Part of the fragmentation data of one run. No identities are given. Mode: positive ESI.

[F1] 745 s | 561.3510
# peak_mz | Abundance
561.348 | 999
559.541 | 501
559.409 | 652
559.332 | 85
542.215 | 81
533.267 | 68
515.337 | 89
512.349 | 76
494.278 | 69
476.670 | 77
467.766 | 65
465.722 | 70
457.298 | 70
448.028 | 76
427.026 | 65
389.278 | 66
388.945 | 73
378.110 | 65
373.205 | 66
373.021 | 123
371.038 | 107
337.100 | 78
310.328 | 164
308.051 | 80
303.154 | 84
290.262 | 74
287.993 | 62
282.292 | 116
260.300 | 76
255.298 | 74
233.186 | 108
226.959 | 65
222.987 | 69
185.160 | 74
117.095 | 69
87.047 | 105

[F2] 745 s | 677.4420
# peak_mz | Abundance
677.440 | 999
675.474 | 170
675.286 | 80
672.131 | 85
661.178 | 104
652.470 | 104
647.468 | 135
640.938 | 87
635.319 | 92
633.496 | 83
632.431 | 81
631.312 | 91
624.879 | 91
574.384 | 83
571.139 | 113
535.970 | 81
511.198 | 89
507.026 | 118
503.010 | 80
495.295 | 100
489.041 | 102
463.023 | 92
438.985 | 80
412.094 | 89
365.129 | 224
339.968 | 87
306.911 | 109
299.018 | 105
283.072 | 98
269.016 | 91
266.245 | 117
266.154 | 130
233.055 | 78
200.115 | 83
190.917 | 92
182.132 | 174

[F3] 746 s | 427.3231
# peak_mz | Abundance
427.323 | 999
425.319 | 169
421.743 | 96
404.982 | 56
389.008 | 68
383.300 | 62
381.263 | 68
380.336 | 88
361.081 | 56
361.025 | 76
355.092 | 82
349.833 | 84
324.980 | 62
310.337 | 104
291.201 | 78
290.716 | 70
289.104 | 110
287.238 | 76
264.968 | 64
259.070 | 70
247.009 | 71
235.907 | 84
228.038 | 79
226.974 | 129
226.091 | 64
213.995 | 78
205.021 | 160
195.140 | 68
189.015 | 95
185.235 | 79
185.016 | 78
140.980 | 96
133.077 | 109
125.960 | 67
117.972 | 70
90.982 | 119

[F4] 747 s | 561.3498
# peak_mz | Abundance
561.350 | 999
559.537 | 443
559.405 | 673
549.334 | 70
533.340 | 76
516.345 | 66
515.345 | 180
514.231 | 75
513.398 | 67
513.357 | 71
513.019 | 62
477.885 | 64
470.340 | 67
469.341 | 116
467.320 | 63
457.292 | 121
452.191 | 81
432.263 | 75
413.997 | 64
413.213 | 66
390.279 | 64
381.325 | 62
365.131 | 138
310.325 | 131
282.287 | 187
272.975 | 62
255.009 | 61
247.022 | 72
244.858 | 98
225.115 | 80
222.987 | 90
211.031 | 68
184.903 | 66
182.191 | 98
153.012 | 67
49.953 | 64

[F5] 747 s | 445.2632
# peak_mz | Abundance
445.260 | 999
443.317 | 182
400.257 | 133
399.251 | 641
365.126 | 91
363.051 | 81
353.258 | 82
346.909 | 81
343.208 | 114
342.210 | 100
341.215 | 88
327.119 | 77
310.175 | 86
309.028 | 93
300.977 | 77
293.018 | 103
282.009 | 121
281.011 | 75
279.023 | 105
271.945 | 84
269.136 | 98
263.291 | 107
262.067 | 82
225.004 | 75
222.933 | 75
218.990 | 133
211.002 | 86
195.026 | 103
183.069 | 96
176.985 | 86
171.061 | 109
167.077 | 114
142.034 | 86
139.997 | 100
134.965 | 107
115.968 | 93

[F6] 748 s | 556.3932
# peak_mz | Abundance
554.370 | 428
553.867 | 252
515.344 | 257
469.160 | 314
467.086 | 300
402.094 | 214
386.842 | 228
365.122 | 999
359.688 | 224
356.986 | 266
336.918 | 276
330.866 | 219
319.013 | 209
292.988 | 209
284.831 | 243
284.277 | 209
279.109 | 247
270.282 | 219
254.993 | 257
231.041 | 281
217.098 | 285
205.113 | 209
202.968 | 243
195.140 | 257
188.035 | 214
177.088 | 300
170.970 | 276
169.021 | 323
163.014 | 442
151.026 | 361
145.102 | 281
133.090 | 590
117.056 | 285
102.096 | 228
89.060 | 214
87.050 | 428

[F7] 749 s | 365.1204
# peak_mz | Abundance
365.121 | 999
349.107 | 42
347.118 | 79
325.201 | 51
312.230 | 54
311.293 | 29
306.099 | 77
305.089 | 59
267.160 | 33
252.905 | 58
251.062 | 51
210.121 | 51
204.064 | 37
203.058 | 80
185.050 | 126
163.004 | 49
161.025 | 44
154.071 | 46
137.109 | 64
131.003 | 55
90.978 | 57

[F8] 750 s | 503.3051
# peak_mz | Abundance
503.302 | 999
501.404 | 118
501.356 | 55
501.209 | 60
496.404 | 88
458.864 | 59
457.375 | 59
457.298 | 429
439.988 | 62
437.224 | 55
436.056 | 58
401.257 | 114
399.256 | 65
366.122 | 184
365.122 | 442
365.032 | 72
358.229 | 55
357.195 | 64
342.137 | 75
301.069 | 65
285.146 | 136
279.012 | 58
270.985 | 60
268.982 | 66
265.034 | 78
257.076 | 66
255.158 | 81
234.060 | 72
230.986 | 60
200.072 | 108
194.199 | 72
183.077 | 93
172.092 | 67
170.941 | 65
145.057 | 61
115.968 | 73

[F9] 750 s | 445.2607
# peak_mz | Abundance
445.258 | 999
443.358 | 88
443.243 | 76
419.068 | 61
417.068 | 64
400.259 | 67
399.255 | 469
387.213 | 65
378.036 | 81
365.129 | 56
352.182 | 66
342.221 | 65
341.210 | 146
337.012 | 86
319.029 | 77
317.174 | 60
315.258 | 75
311.177 | 69
299.165 | 88
291.821 | 54
279.014 | 83
277.073 | 58
264.250 | 56
245.113 | 63
238.992 | 77
238.918 | 77
231.056 | 58
222.755 | 58
184.071 | 76
180.947 | 64
176.977 | 58
174.985 | 70
142.976 | 54
142.032 | 81
117.993 | 76
90.988 | 76

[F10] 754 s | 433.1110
# peak_mz | Abundance
431.277 | 54
430.371 | 41
430.302 | 56
407.224 | 58
407.140 | 68
387.236 | 68
381.984 | 57
371.252 | 56
370.191 | 57
367.120 | 119
366.970 | 43
366.124 | 262
365.120 | 999
357.237 | 84
354.005 | 54
347.107 | 80
343.982 | 51
322.982 | 56
314.898 | 56
305.095 | 69
296.140 | 92
289.926 | 89
267.066 | 74
264.069 | 63
237.038 | 51
203.058 | 141
201.007 | 72
185.146 | 53
185.050 | 77
177.021 | 56
163.153 | 77
163.006 | 92
135.089 | 59
134.063 | 56
111.048 | 71
104.996 | 50

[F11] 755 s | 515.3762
# peak_mz | Abundance
515.376 | 999
513.373 | 108
513.198 | 73
512.527 | 84
493.962 | 75
473.972 | 72
471.128 | 91
470.300 | 108
469.328 | 255
432.146 | 84
426.002 | 70
411.290 | 80
409.804 | 68
397.902 | 84
391.398 | 80
382.159 | 70
381.006 | 114
372.993 | 93
366.121 | 108
365.121 | 309
353.171 | 75
318.819 | 72
283.272 | 87
271.728 | 70
256.269 | 155
248.037 | 77
217.091 | 93
211.044 | 108
205.091 | 96
200.038 | 94
199.064 | 131
198.083 | 77
179.112 | 112
170.974 | 72
132.995 | 91
89.064 | 122

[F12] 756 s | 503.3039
# peak_mz | Abundance
503.300 | 999
501.367 | 79
501.327 | 74
485.172 | 80
458.356 | 85
458.298 | 184
458.011 | 75
457.296 | 375
445.840 | 75
438.195 | 94
437.213 | 79
425.172 | 83
422.978 | 72
414.261 | 94
413.283 | 112
369.246 | 79
367.110 | 71
366.122 | 90
365.120 | 525
336.657 | 82
332.098 | 102
326.995 | 93
305.097 | 77
292.999 | 74
290.975 | 85
286.072 | 130
277.009 | 118
275.968 | 75
268.962 | 79
259.039 | 72
249.077 | 83
231.073 | 96
203.057 | 185
163.005 | 79
133.984 | 88
133.001 | 97

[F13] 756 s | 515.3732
# peak_mz | Abundance
515.375 | 999
513.356 | 74
513.250 | 60
512.597 | 77
512.341 | 59
473.287 | 67
470.336 | 85
469.331 | 69
447.028 | 57
446.253 | 70
439.949 | 76
436.998 | 74
411.299 | 59
405.155 | 59
366.123 | 62
365.130 | 88
360.225 | 70
344.666 | 112
325.010 | 56
311.049 | 73
310.026 | 57
303.928 | 76
284.272 | 76
282.686 | 70
264.989 | 64
236.997 | 73
221.016 | 74
203.040 | 64
196.031 | 85
145.912 | 66
139.076 | 63
132.976 | 63
117.965 | 95
107.968 | 112
105.896 | 87
95.093 | 111

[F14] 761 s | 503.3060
# peak_mz | Abundance
503.306 | 999
501.376 | 140
487.024 | 94
476.313 | 102
458.302 | 153
457.292 | 288
437.012 | 78
425.851 | 96
419.158 | 96
412.299 | 81
401.245 | 98
399.305 | 83
399.250 | 83
367.126 | 85
366.124 | 81
365.123 | 493
357.204 | 127
351.027 | 126
303.832 | 96
291.088 | 81
261.141 | 85
257.144 | 87
249.948 | 155
233.028 | 81
225.819 | 87
220.979 | 90
216.086 | 127
204.981 | 124
177.023 | 79
175.038 | 105
170.974 | 103
168.078 | 87
167.106 | 118
163.065 | 87
132.995 | 115
96.926 | 103

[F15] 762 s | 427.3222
# peak_mz | Abundance
427.321 | 999
425.736 | 73
425.312 | 67
425.182 | 47
421.056 | 80
395.156 | 54
385.174 | 54
383.249 | 54
383.221 | 45
381.263 | 52
365.118 | 58
363.847 | 74
362.911 | 57
359.258 | 64
358.971 | 58
296.000 | 80
269.850 | 67
261.073 | 77
240.984 | 99
239.155 | 60
233.082 | 76
217.051 | 44
209.054 | 48
190.974 | 44
186.914 | 89
163.006 | 63
119.962 | 67
115.968 | 168
101.064 | 96

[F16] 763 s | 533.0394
# peak_mz | Abundance
531.515 | 51
531.361 | 115
531.329 | 79
530.863 | 51
447.981 | 42
442.009 | 65
427.041 | 43
426.832 | 54
417.247 | 55
394.212 | 44
387.260 | 51
366.121 | 195
365.122 | 999
364.761 | 56
357.993 | 56
329.197 | 61
294.186 | 44
291.013 | 70
288.101 | 60
283.885 | 52
282.279 | 84
255.193 | 45
237.148 | 59
232.075 | 52
220.943 | 66
206.958 | 55
205.100 | 42
204.085 | 45
193.203 | 56
191.043 | 50
168.024 | 45
163.006 | 52
158.975 | 45
115.966 | 64
115.079 | 75
97.075 | 79

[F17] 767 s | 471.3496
# peak_mz | Abundance
471.350 | 999
469.478 | 72
469.366 | 75
469.322 | 74
469.189 | 66
452.998 | 74
441.691 | 60
429.007 | 87
426.345 | 71
426.310 | 47
426.027 | 43
425.350 | 43
425.307 | 60
419.015 | 75
413.272 | 51
411.303 | 67
403.183 | 74
385.248 | 88
383.977 | 54
365.111 | 52
336.297 | 56
335.004 | 51
330.851 | 60
304.983 | 75
303.247 | 64
298.121 | 63
294.043 | 51
286.157 | 92
253.158 | 117
247.146 | 62
215.078 | 76
138.068 | 95
133.975 | 75
133.091 | 88
115.966 | 70
85.107 | 111

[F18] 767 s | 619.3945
# peak_mz | Abundance
619.390 | 999
617.432 | 150
616.898 | 69
616.595 | 68
616.419 | 71
594.438 | 97
574.378 | 71
573.525 | 96
573.392 | 91
568.428 | 84
559.063 | 111
538.743 | 83
529.393 | 107
526.411 | 66
512.951 | 79
503.298 | 96
478.019 | 69
457.294 | 96
413.996 | 66
403.254 | 68
393.983 | 64
386.204 | 83
369.255 | 83
367.298 | 81
366.134 | 76
365.121 | 159
355.207 | 94
325.209 | 92
317.174 | 86
269.948 | 84
249.169 | 64
244.910 | 79
228.146 | 71
216.936 | 101
200.075 | 74
197.049 | 73

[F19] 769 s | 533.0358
# peak_mz | Abundance
531.517 | 76
531.337 | 183
530.369 | 64
529.824 | 70
507.876 | 70
495.024 | 65
464.966 | 64
463.031 | 65
420.107 | 63
415.337 | 72
398.999 | 86
397.000 | 71
367.131 | 323
366.130 | 270
365.174 | 138
365.121 | 999
354.979 | 72
349.974 | 70
347.112 | 135
324.002 | 76
322.983 | 87
319.058 | 86
307.813 | 71
292.960 | 63
282.286 | 68
274.986 | 76
273.044 | 89
231.101 | 63
230.993 | 65
227.924 | 75
185.054 | 80
178.910 | 67
177.091 | 61
119.959 | 82
99.045 | 61
72.975 | 61

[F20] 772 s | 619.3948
# peak_mz | Abundance
619.396 | 999
617.436 | 79
616.671 | 68
616.498 | 63
596.400 | 82
575.412 | 90
573.390 | 156
540.368 | 72
508.046 | 66
505.996 | 59
457.303 | 62
455.082 | 75
451.362 | 98
451.011 | 79
420.114 | 74
415.022 | 62
365.122 | 116
347.012 | 60
346.897 | 83
332.922 | 66
331.968 | 62
329.973 | 88
319.011 | 86
304.987 | 62
297.915 | 70
290.935 | 75
273.169 | 71
266.994 | 72
251.920 | 75
213.077 | 70
193.134 | 70
191.040 | 68
189.959 | 60
171.118 | 136
153.058 | 64
115.966 | 76

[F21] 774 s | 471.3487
# peak_mz | Abundance
471.351 | 999
469.681 | 76
469.332 | 63
468.441 | 48
432.954 | 101
427.297 | 63
425.314 | 47
423.263 | 50
403.235 | 77
397.198 | 94
388.996 | 85
387.018 | 88
368.198 | 76
365.119 | 76
357.373 | 72
350.145 | 55
337.250 | 88
335.238 | 55
326.160 | 67
323.723 | 67
303.015 | 51
302.984 | 54
289.223 | 50
284.187 | 56
277.050 | 56
274.815 | 58
265.007 | 63
253.026 | 44
233.009 | 70
232.003 | 65
212.956 | 66
207.073 | 63
177.022 | 81
158.966 | 55
145.055 | 54
119.969 | 83

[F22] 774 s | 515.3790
# peak_mz | Abundance
515.380 | 999
513.393 | 118
513.359 | 68
512.198 | 66
470.349 | 62
470.319 | 71
469.334 | 80
450.227 | 65
432.971 | 54
427.285 | 54
415.479 | 58
406.259 | 64
388.255 | 58
377.171 | 67
365.128 | 114
361.209 | 58
350.938 | 55
306.907 | 53
302.901 | 67
296.979 | 58
284.264 | 61
283.276 | 72
281.766 | 58
279.023 | 59
257.274 | 68
239.020 | 57
218.874 | 65
215.071 | 67
197.078 | 69
190.997 | 55
184.895 | 69
178.974 | 58
158.973 | 74
119.962 | 62
90.986 | 66
49.040 | 73

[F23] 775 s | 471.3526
# peak_mz | Abundance
471.351 | 999
469.343 | 89
468.197 | 59
433.021 | 39
432.012 | 65
428.281 | 40
427.249 | 40
425.348 | 47
404.319 | 54
401.318 | 70
379.347 | 68
365.124 | 39
363.075 | 47
360.345 | 43
348.801 | 43
344.932 | 40
338.932 | 63
337.185 | 43
324.959 | 87
315.196 | 40
304.985 | 59
302.992 | 46
293.176 | 66
275.125 | 75
255.073 | 55
247.066 | 74
224.918 | 49
194.966 | 65
194.009 | 54
153.056 | 50
142.082 | 50
132.991 | 46
130.022 | 40
120.995 | 51
115.968 | 49
83.908 | 55

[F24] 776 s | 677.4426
# peak_mz | Abundance
677.439 | 999
675.652 | 86
675.575 | 76
675.474 | 346
653.508 | 95
652.456 | 79
640.965 | 98
640.925 | 76
633.402 | 93
607.064 | 113
591.394 | 89
586.430 | 76
583.545 | 132
573.385 | 74
553.350 | 111
551.383 | 122
512.185 | 110
511.014 | 100
495.278 | 101
473.321 | 84
408.913 | 78
365.119 | 149
365.040 | 127
364.975 | 79
343.169 | 145
332.108 | 89
329.007 | 76
291.697 | 137
273.160 | 103
264.865 | 78
190.917 | 91
185.899 | 108
173.150 | 110
158.991 | 84
124.093 | 98
115.085 | 111

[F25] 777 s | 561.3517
# peak_mz | Abundance
561.349 | 999
559.544 | 542
559.402 | 699
558.378 | 59
557.828 | 70
542.297 | 58
538.503 | 57
517.351 | 65
516.348 | 76
515.343 | 200
479.233 | 63
470.875 | 61
470.750 | 57
464.388 | 70
457.298 | 110
454.065 | 65
365.119 | 117
353.262 | 55
343.186 | 56
326.760 | 63
324.288 | 57
299.007 | 58
282.291 | 81
279.003 | 76
259.121 | 53
232.994 | 53
232.169 | 59
222.987 | 64
217.019 | 57
202.031 | 63
183.090 | 66
174.053 | 95
172.988 | 84
172.969 | 55
158.967 | 76
151.151 | 97

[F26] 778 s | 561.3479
# peak_mz | Abundance
561.349 | 999
559.538 | 394
559.403 | 624
559.330 | 72
559.075 | 139
557.954 | 75
531.531 | 81
517.029 | 75
516.341 | 84
515.398 | 81
515.339 | 242
477.284 | 95
459.315 | 62
459.000 | 70
399.256 | 92
366.117 | 81
365.118 | 131
359.238 | 71
355.300 | 77
354.989 | 70
322.986 | 74
309.048 | 78
300.259 | 81
299.158 | 77
282.291 | 74
282.105 | 72
279.017 | 68
258.129 | 88
242.288 | 78
241.154 | 65
231.234 | 64
210.164 | 72
190.982 | 67
119.964 | 74
117.965 | 68
107.973 | 71

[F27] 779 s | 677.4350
# peak_mz | Abundance
677.434 | 999
675.638 | 75
675.549 | 75
675.485 | 133
675.406 | 66
654.475 | 92
652.981 | 91
647.455 | 92
631.476 | 56
631.422 | 273
611.428 | 64
609.031 | 64
599.096 | 67
569.024 | 72
511.232 | 60
511.184 | 121
497.020 | 57
495.386 | 76
479.502 | 79
447.026 | 82
439.221 | 70
438.201 | 80
376.067 | 67
375.049 | 61
373.200 | 63
366.125 | 56
365.117 | 113
358.978 | 60
334.102 | 111
254.926 | 57
217.986 | 75
215.913 | 75
211.146 | 64
189.072 | 64
172.039 | 69
88.048 | 116

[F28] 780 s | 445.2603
# peak_mz | Abundance
445.259 | 999
443.432 | 58
443.358 | 117
443.318 | 85
404.997 | 59
401.245 | 59
400.259 | 59
399.404 | 84
399.254 | 374
398.113 | 62
353.284 | 63
343.219 | 64
341.206 | 60
299.169 | 58
297.025 | 64
286.208 | 64
279.010 | 165
274.989 | 63
239.009 | 71
237.008 | 70
223.108 | 72
220.983 | 77
212.981 | 79
211.143 | 75
204.162 | 66
193.096 | 59
191.973 | 67
190.993 | 71
190.972 | 80
188.981 | 62
184.975 | 56
184.897 | 67
183.072 | 109
158.980 | 77
121.067 | 62
115.971 | 74

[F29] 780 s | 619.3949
# peak_mz | Abundance
619.396 | 999
617.442 | 192
616.602 | 110
591.151 | 71
583.389 | 108
575.388 | 96
574.385 | 99
573.384 | 212
573.230 | 113
558.029 | 92
540.040 | 170
538.946 | 108
515.346 | 81
457.295 | 77
414.081 | 101
413.996 | 74
408.883 | 68
395.990 | 89
391.084 | 68
389.293 | 84
365.135 | 89
353.961 | 81
326.131 | 74
315.197 | 71
301.228 | 90
287.956 | 90
264.075 | 89
255.101 | 81
243.001 | 104
229.054 | 90
203.073 | 89
197.145 | 98
157.133 | 83
131.963 | 101
117.965 | 68
115.974 | 99

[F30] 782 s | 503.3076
# peak_mz | Abundance
503.304 | 999
501.357 | 200
501.197 | 68
500.997 | 99
459.987 | 85
459.343 | 76
459.305 | 68
458.002 | 77
457.504 | 65
457.296 | 432
437.217 | 80
430.150 | 77
422.062 | 79
411.304 | 104
411.187 | 66
411.119 | 85
399.257 | 126
391.140 | 73
375.887 | 79
371.023 | 90
367.120 | 71
366.123 | 155
365.237 | 76
365.122 | 568
361.040 | 84
327.095 | 118
312.990 | 84
267.060 | 77
252.956 | 74
214.086 | 66
199.008 | 77
177.022 | 96
169.088 | 74
165.021 | 76
148.964 | 73
143.034 | 74

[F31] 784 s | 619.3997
# peak_mz | Abundance
619.400 | 999
617.619 | 77
617.426 | 139
617.331 | 69
616.645 | 70
589.555 | 69
578.998 | 73
573.409 | 83
573.393 | 76
572.035 | 77
555.064 | 76
540.043 | 105
530.065 | 76
516.147 | 75
515.086 | 79
508.009 | 86
486.062 | 75
485.348 | 82
456.006 | 73
365.119 | 224
352.957 | 103
339.039 | 76
309.970 | 73
300.254 | 83
294.877 | 77
284.027 | 70
271.976 | 77
267.070 | 65
257.145 | 92
254.947 | 107
237.049 | 67
229.934 | 73
184.901 | 77
178.016 | 85
169.021 | 89
125.119 | 109

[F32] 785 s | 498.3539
# peak_mz | Abundance
496.137 | 85
495.318 | 85
453.030 | 58
452.015 | 95
439.207 | 90
435.980 | 68
434.989 | 97
429.302 | 75
429.043 | 68
419.017 | 84
366.122 | 155
365.124 | 999
362.243 | 60
328.128 | 61
327.182 | 75
327.131 | 78
315.133 | 87
307.971 | 78
305.102 | 112
299.173 | 109
290.879 | 70
289.965 | 70
279.349 | 84
276.988 | 109
269.255 | 92
263.018 | 75
253.030 | 77
251.199 | 61
234.025 | 106
202.027 | 60
199.233 | 112
177.016 | 77
168.977 | 102
121.069 | 97
119.958 | 75
87.048 | 128

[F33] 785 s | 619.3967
# peak_mz | Abundance
619.397 | 999
617.443 | 149
617.429 | 86
617.294 | 117
616.604 | 155
590.588 | 81
582.418 | 74
574.376 | 99
573.391 | 256
572.020 | 88
559.833 | 76
545.374 | 96
540.043 | 93
511.190 | 91
490.010 | 104
436.994 | 84
403.013 | 79
382.991 | 81
381.105 | 81
365.121 | 260
361.021 | 83
349.005 | 84
345.024 | 74
342.978 | 122
339.020 | 71
323.024 | 112
283.167 | 129
257.014 | 91
216.162 | 89
215.141 | 86
201.025 | 76
200.073 | 74
195.010 | 91
117.961 | 73
115.084 | 101
87.987 | 88

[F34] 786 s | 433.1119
# peak_mz | Abundance
431.289 | 33
431.214 | 25
430.300 | 35
381.318 | 27
369.172 | 32
368.134 | 26
367.120 | 52
366.128 | 160
365.256 | 30
365.194 | 66
365.121 | 999
365.012 | 37
364.181 | 35
363.199 | 25
359.213 | 31
347.116 | 46
329.793 | 38
322.969 | 32
305.086 | 60
303.060 | 29
267.082 | 71
267.054 | 112
262.019 | 28
252.040 | 30
221.067 | 32
217.010 | 24
204.196 | 28
203.062 | 61
191.098 | 36
177.021 | 80
169.033 | 38
163.012 | 29
158.986 | 24
135.080 | 29
115.083 | 40
94.950 | 38

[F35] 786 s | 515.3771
# peak_mz | Abundance
515.377 | 999
513.528 | 77
513.435 | 69
513.344 | 59
512.191 | 69
480.828 | 71
469.350 | 167
458.086 | 66
456.275 | 69
450.341 | 88
446.254 | 75
445.259 | 74
411.291 | 75
391.293 | 78
379.375 | 69
369.237 | 68
366.123 | 64
365.118 | 260
355.834 | 68
347.220 | 69
321.278 | 72
311.314 | 79
302.988 | 68
263.027 | 72
255.009 | 66
248.220 | 62
243.981 | 61
239.020 | 69
229.843 | 72
226.073 | 69
199.025 | 77
177.973 | 107
165.135 | 85
128.968 | 61
101.081 | 124
99.954 | 75

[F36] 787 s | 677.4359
# peak_mz | Abundance
677.440 | 999
675.485 | 105
664.500 | 53
652.469 | 74
632.016 | 55
631.416 | 91
628.632 | 56
607.773 | 55
595.026 | 74
589.364 | 71
586.414 | 57
559.393 | 71
541.164 | 61
512.196 | 62
511.187 | 108
511.040 | 77
507.299 | 62
443.014 | 72
431.049 | 52
380.177 | 62
373.082 | 88
367.127 | 62
365.116 | 151
358.995 | 62
279.013 | 60
248.985 | 63
234.070 | 98
204.992 | 56
199.031 | 51
197.125 | 58
189.024 | 65
184.895 | 67
183.069 | 66
179.009 | 71
168.060 | 69
133.987 | 60

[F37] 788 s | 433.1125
# peak_mz | Abundance
431.355 | 34
431.313 | 32
431.274 | 61
430.305 | 49
367.158 | 30
367.122 | 75
366.126 | 203
365.122 | 999
364.242 | 30
363.931 | 41
348.114 | 38
347.113 | 73
306.093 | 32
305.092 | 66
304.849 | 30
269.150 | 29
267.058 | 36
265.117 | 34
263.711 | 44
259.864 | 38
236.299 | 46
231.005 | 31
224.146 | 29
214.997 | 29
197.028 | 36
196.030 | 44
185.052 | 29
177.015 | 104
163.009 | 35
156.034 | 37
131.987 | 43
119.093 | 40
107.090 | 47
89.026 | 59
83.067 | 34
73.902 | 43

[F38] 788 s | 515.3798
# peak_mz | Abundance
515.378 | 999
513.439 | 56
513.391 | 70
512.516 | 63
488.435 | 78
475.312 | 53
470.361 | 79
470.332 | 62
469.333 | 157
469.285 | 53
468.528 | 57
452.843 | 54
429.198 | 79
426.825 | 56
381.089 | 70
365.122 | 79
347.046 | 60
342.914 | 67
337.075 | 75
329.050 | 91
325.009 | 67
287.043 | 76
287.009 | 66
279.930 | 53
266.982 | 63
247.250 | 53
238.925 | 93
212.049 | 54
205.010 | 54
199.028 | 94
184.908 | 76
163.009 | 70
161.023 | 56
137.065 | 57
132.988 | 69
115.968 | 53

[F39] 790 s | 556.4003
# peak_mz | Abundance
554.581 | 558
553.917 | 392
553.868 | 766
553.375 | 650
515.033 | 337
495.031 | 325
490.010 | 392
447.150 | 343
418.183 | 368
405.015 | 276
389.232 | 325
367.127 | 349
365.122 | 999
360.217 | 325
327.212 | 331
317.070 | 294
310.184 | 362
300.947 | 306
298.335 | 355
294.051 | 564
283.272 | 331
283.183 | 349
254.994 | 313
251.993 | 319
249.145 | 386
247.247 | 368
239.165 | 386
222.988 | 300
219.905 | 392
217.055 | 331
205.118 | 319
177.131 | 325
152.158 | 325
132.991 | 313
121.010 | 368
87.047 | 343

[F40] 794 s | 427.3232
# peak_mz | Abundance
427.323 | 999
425.303 | 90
410.441 | 88
409.198 | 86
407.246 | 88
407.153 | 100
390.979 | 154
386.327 | 74
383.312 | 98
381.283 | 100
380.992 | 108
372.108 | 102
367.040 | 80
363.954 | 74
361.701 | 66
361.175 | 98
360.239 | 60
351.166 | 90
342.992 | 88
325.113 | 124
316.828 | 92
291.204 | 72
276.941 | 108
211.025 | 116
191.038 | 88
190.978 | 76
172.983 | 72
157.922 | 74
147.937 | 116
134.047 | 102
133.091 | 114
132.997 | 140
119.962 | 92
117.972 | 134
115.966 | 120
101.064 | 120

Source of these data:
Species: Homo sapiens
Acquired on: maXis
Preparation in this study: Breast milk extracted with methanol or ethanol at 50% or 80%; C18 RP-UHPLC on Bruker maXis Impact, positive-mode LC-MS/MS.
Sample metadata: extract: 50% methanol; material: breast milk; method: C18 RP-UHPLC, positive mode, maXis Impact
Title: Breast Milk metabolomics - Solvent Screen - take 2
Tags: human samples, breast milk
Repository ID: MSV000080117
